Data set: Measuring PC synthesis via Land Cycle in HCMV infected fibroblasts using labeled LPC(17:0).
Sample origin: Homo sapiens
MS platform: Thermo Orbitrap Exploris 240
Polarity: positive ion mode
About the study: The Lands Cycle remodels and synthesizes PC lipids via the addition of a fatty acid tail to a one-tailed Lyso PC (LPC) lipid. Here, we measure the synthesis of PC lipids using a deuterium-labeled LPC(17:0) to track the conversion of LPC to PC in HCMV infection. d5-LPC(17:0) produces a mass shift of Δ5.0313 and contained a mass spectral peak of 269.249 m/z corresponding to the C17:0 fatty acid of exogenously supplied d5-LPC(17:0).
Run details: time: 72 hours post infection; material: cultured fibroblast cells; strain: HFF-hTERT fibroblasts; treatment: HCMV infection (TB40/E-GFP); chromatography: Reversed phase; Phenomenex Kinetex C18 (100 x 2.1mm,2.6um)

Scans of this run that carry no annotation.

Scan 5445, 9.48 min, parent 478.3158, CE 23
mass/charge   intensity
   103.9058          69
   112.8626          62
   213.0149          64
   267.2320         100
   281.9876          75
   302.3276          72

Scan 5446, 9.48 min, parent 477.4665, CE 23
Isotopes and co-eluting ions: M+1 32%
mass/charge   intensity
   202.0656           2
   206.8683           1
   248.0095           2
   267.2320           3
   287.0533           2
   313.0361           2
   350.9254           2
   404.0952           2
   477.4665         100

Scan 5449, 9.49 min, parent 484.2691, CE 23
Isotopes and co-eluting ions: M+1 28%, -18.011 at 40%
mass/charge   intensity
   102.9938           7
   126.1252           7
   133.0860          14
   156.0601           6
   315.0572           7
   399.1759           8
   467.3576          13
   484.2748         100

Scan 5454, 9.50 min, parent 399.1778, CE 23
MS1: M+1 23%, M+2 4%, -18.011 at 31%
mass/charge   intensity
   116.1068           1
   134.1175           2
   380.3525           1
   381.3556           1
   399.1779         100

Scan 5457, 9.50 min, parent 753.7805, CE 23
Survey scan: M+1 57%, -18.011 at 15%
mass/charge   intensity
   102.1278          58
   184.0732         100
   202.0888          21
   458.3437          18
   568.5338          32

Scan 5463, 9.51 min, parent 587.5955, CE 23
mass/charge   intensity
    70.8827           2
    78.9544           2
   266.2842          10
   267.2878           9
   398.3342           4
   426.3681           3
   550.2968           2
   587.5951         100

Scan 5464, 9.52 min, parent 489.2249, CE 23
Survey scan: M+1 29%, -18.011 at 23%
mass/charge   intensity
    51.9778           2
   100.8660           1
   146.1236           2
   201.2242           1
   202.0891           3
   305.8120           2
   377.1889           3
   433.2510           3
   489.2253         100

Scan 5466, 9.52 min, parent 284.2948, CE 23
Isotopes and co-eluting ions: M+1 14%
mass/charge   intensity
   284.2946         100

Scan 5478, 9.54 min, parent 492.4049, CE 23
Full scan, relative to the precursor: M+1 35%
mass/charge   intensity
    68.9205          88
   198.8603          81
   213.2304          89
   251.0040          74
   278.9701          83
   282.9508         100
   395.3257          86
   441.9459          98
   445.5281          93

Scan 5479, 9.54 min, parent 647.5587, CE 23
mass/charge   intensity
   264.2685          31
   265.2720          16
   266.2837           7
   278.2842          71
   279.2876          41
   282.2789           4
   283.2820           4
   296.2951          11
   297.2981           5
   617.6409           7
   629.6425          15
   647.5574         100

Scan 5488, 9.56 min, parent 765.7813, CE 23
mass/charge   intensity
   102.1277          13
   184.0733         100

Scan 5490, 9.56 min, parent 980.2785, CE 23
mass/charge   intensity
   102.1282           4
   113.1061           5
   144.8718           4
   145.8882           4
   149.0450          15
   167.0554          12
   221.0846          41
   225.0429          24
   239.0946          33
   281.0511          24
   285.0100           6
   295.1038          14
   299.0615          86
   313.1146           5
   341.0192           8
   355.0697          97
   359.0276          41
   369.1221           7
   415.0370          42
   429.0888         100
   503.1074          38
   956.5117           6

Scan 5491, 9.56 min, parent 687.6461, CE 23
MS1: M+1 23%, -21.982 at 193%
mass/charge   intensity
    78.9952           1
   121.0233           1
   239.0948           1
   356.0706           1
   357.0680           2
   358.0673           1
   360.0294           1
   361.0271           1
   362.0268           1
   412.8579           1
   423.2853           1
   430.0887           3
   431.0883           5
   432.0869           5
   433.0835           1
   481.1127           1
   497.1978           1
   573.3108           1
   605.1140           1
   687.6449         100

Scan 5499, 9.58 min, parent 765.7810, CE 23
mass/charge   intensity
   102.1279           7
   184.0733         100
   185.0767          13
   582.5509          17

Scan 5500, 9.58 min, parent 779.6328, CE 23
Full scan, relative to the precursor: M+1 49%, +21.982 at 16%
mass/charge   intensity
   184.0733         100
   779.6309          21

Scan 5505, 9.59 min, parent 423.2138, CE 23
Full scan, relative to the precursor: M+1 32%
mass/charge   intensity
    89.0595           2
    96.1181           1
   114.0904           2
   133.0860           2
   187.1738           1
   345.1637           2
   363.7913           2
   374.3978           2
   423.2138         100

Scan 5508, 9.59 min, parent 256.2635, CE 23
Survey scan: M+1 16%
mass/charge   intensity
   256.2633         100

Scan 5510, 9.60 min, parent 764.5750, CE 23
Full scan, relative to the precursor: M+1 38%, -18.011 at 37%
mass/charge   intensity
    85.1013           4
   102.1276         100
   184.0733          55
   202.0889           6
   551.3295           5
   579.5279           4
   607.3913          11
   663.4532          19

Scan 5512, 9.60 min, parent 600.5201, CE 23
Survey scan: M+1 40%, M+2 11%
mass/charge   intensity
    63.9597          85
    97.9512          90
   111.0323          73
   133.0853          97
   415.2520         100

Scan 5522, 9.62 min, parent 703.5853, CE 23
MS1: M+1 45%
mass/charge   intensity
   184.0735           1
   647.7195           1
   703.5841         100

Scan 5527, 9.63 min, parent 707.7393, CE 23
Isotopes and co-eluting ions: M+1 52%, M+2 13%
mass/charge   intensity
    79.8785          15
    82.0529          16
   102.1242          22
   102.1275         100
   108.0133          16
   130.0036          19
   185.1993          17
   222.8726          17
   241.1710          15
   254.2851          42
   301.3307          15
   321.7167          16
   352.8821          15
   362.9834          16
   502.2273          17

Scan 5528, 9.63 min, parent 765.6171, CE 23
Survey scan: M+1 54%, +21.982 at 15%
mass/charge   intensity
   102.1276          12
   184.0733         100
   765.6193          28

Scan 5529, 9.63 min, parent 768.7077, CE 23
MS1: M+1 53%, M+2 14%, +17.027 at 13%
mass/charge   intensity
    86.8922          13
    88.1121         100
   138.9928          13
   184.0729          66
   583.5551          69

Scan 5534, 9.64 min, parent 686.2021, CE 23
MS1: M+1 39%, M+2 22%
mass/charge   intensity
   109.8552           5
   167.0561           5
   221.0844           8
   239.0946          13
   241.0923           8
   300.0602           5
   341.0190          11
   343.0163           8
   355.0699          36
   356.0703          13
   357.0675          36
   359.0292          21
   360.0283           9
   361.0257          24
   371.7789           5
   429.0886          35
   430.0895          33
   431.0863         100
   491.0525           6
   643.5859           6
   644.5866           5
   686.2029          17

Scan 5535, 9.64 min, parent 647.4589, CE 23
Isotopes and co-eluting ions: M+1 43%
mass/charge   intensity
   264.2685           1
   278.2841           1
   279.2874           1
   441.2920           1
   647.4590         100

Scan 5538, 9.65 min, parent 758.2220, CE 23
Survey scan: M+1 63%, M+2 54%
mass/charge   intensity
   149.0450          10
   167.0556           6
   184.0733          60
   202.0889           6
   221.0848          11
   225.0427           8
   239.0950          22
   281.0504          29
   295.1033           6
   299.0616         100
   341.0180           8
   355.0700          39
   359.0291          37
   369.1222           5
   415.0369          38
   429.0888          56
   503.1074          56
   758.2225           7

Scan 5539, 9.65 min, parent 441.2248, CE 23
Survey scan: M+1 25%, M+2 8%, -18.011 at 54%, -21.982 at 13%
mass/charge   intensity
    91.1251           1
   259.0961           1
   377.3899           1
   441.2245         100

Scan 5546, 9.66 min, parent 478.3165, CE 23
mass/charge   intensity
    69.9131         100
   115.0906          85
   171.9196          92
   179.1423         100
   205.1146          82
   377.8003          76
   405.7625          86
   438.9074          87

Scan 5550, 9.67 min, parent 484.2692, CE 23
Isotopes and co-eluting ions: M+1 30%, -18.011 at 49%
mass/charge   intensity
    56.9375           8
    89.0597          12
   177.1122          10
   192.2469           7
   293.9370           9
   346.9791           7
   399.1768          22
   433.2115           9
   467.3578          19
   484.2749         100

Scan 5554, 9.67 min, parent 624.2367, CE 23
mass/charge   intensity
    79.8888          90
   182.1150          82
   354.3224          86
   386.4012         100
   619.5419          85
